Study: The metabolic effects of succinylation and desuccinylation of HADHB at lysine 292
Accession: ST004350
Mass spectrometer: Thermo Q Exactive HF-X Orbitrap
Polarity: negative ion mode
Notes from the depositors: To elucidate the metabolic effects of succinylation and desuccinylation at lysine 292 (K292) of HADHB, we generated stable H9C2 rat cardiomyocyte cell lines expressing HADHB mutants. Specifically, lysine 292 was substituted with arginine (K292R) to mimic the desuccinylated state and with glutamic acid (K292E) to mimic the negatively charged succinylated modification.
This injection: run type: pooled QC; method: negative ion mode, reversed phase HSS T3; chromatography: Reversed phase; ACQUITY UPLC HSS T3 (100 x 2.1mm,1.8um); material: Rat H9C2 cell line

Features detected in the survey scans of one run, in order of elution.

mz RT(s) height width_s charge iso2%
130.0581 12 4.7e5 27 - -
223.0185 18 5.1e5 19 - -
90.0186 24 5.4e5 21 - -
89.9947 34 8.8e5 23 - -
176.9803 35 1.6e6 3 - -
83.0241 35 3.9e6 4 - -
92.9268 35 2.6e6 11 - -
146.9651 35 6.5e5 4 - -
178.9720 36 5.9e6 4 - -
314.9788 36 2.1e6 3 - -
171.0268 37 3.4e6 4 - -
283.0280 37 2.3e6 4 - -
157.0110 37 1.6e6 5 - -
143.9900 37 1.6e6 3 - -
362.9801 38 4.3e6 4 - -
444.9826 38 3.4e6 4 - -
478.9851 38 2.7e6 3 - -
447.0348 38 2.7e6 4 - -
526.9875 38 2.5e6 4 - -
608.9921 38 2.5e6 4 - -
690.9958 38 2.2e6 3 - -
183.0265 38 9.0e5 4 - -
169.0112 38 7.6e5 4 - -
920.0496 39 4.1e6 3 - -
291.0069 39 3.5e6 4 - -
756.0353 39 3.3e6 2 - -
373.0088 39 2.7e6 4 - -
79.4484 39 2.7e6 3 - -
238.9936 39 2.3e6 3 - -
76.2547 39 2.1e6 4 - -
96.7552 39 1.9e6 4 - -
455.0141 39 1.8e6 4 - -
131.0814 39 1.6e6 4 - -
637.1155 39 1.4e6 3 - -
76.2574 39 1.3e6 3 - -
117.2560 39 1.3e6 3 - -
309.1030 39 1.2e6 4 - -
158.9378 39 1.1e6 4 - -
127.0002 40 5.7e6 5 - -
145.0972 40 4.1e6 5 - -
